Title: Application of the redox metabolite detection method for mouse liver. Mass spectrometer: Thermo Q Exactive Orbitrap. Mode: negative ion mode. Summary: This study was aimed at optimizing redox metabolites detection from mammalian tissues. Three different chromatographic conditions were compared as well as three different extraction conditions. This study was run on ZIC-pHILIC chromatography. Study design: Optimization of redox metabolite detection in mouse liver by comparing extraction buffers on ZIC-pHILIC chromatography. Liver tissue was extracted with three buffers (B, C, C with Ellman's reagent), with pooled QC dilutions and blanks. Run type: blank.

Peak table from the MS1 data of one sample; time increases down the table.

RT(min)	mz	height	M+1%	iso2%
16.16	236.174	1.2e4	-	-
16.16	201.077	1.2e4	-	-
16.16	74.025	1.2e4	-	-
16.16	310.902	1.2e4	-	-
16.16	292.892	1.2e4	-	-
16.19	123.009	2.2e4	-	-
16.19	388.854	2.0e4	-	-
16.19	242.221	1.8e4	-	-
16.19	139.040	1.6e4	-	-
16.19	126.020	1.4e4	-	-
16.19	300.917	1.3e4	-	-
16.19	370.853	1.3e4	-	-
16.19	336.899	1.2e4	-	-
16.19	156.030	1.1e4	-	-
16.21	165.997	2.0e4	-	-
16.21	355.878	1.6e4	-	-
16.21	149.061	1.4e4	-	-
16.21	168.949	1.4e4	-	-
16.24	96.960	2.3e4	-	-
16.24	197.958	2.0e4	-	-
16.24	166.051	1.4e4	-	-
16.24	233.924	1.3e4	-	-
16.26	96.009	2.5e4	-	-
16.26	118.009	2.4e4	-	-
16.26	234.933	1.8e4	-	-
16.26	158.976	1.7e4	-	-
16.26	94.030	1.6e4	-	-
16.26	247.931	1.3e4	-	-
16.26	227.129	1.3e4	-	-
16.29	199.134	1.9e4	-	-
16.29	163.077	1.4e4	-	-
16.29	142.051	1.3e4	-	-
16.29	378.858	1.2e4	-	-
16.32	292.192	1.6e4	-	-
16.32	355.878	1.5e4	-	-
16.32	83.050	1.3e4	-	-
16.32	257.925	1.3e4	-	-
16.32	141.020	1.2e4	-	-
16.32	160.062	1.2e4	-	-
16.34	251.165	1.6e4	-	-
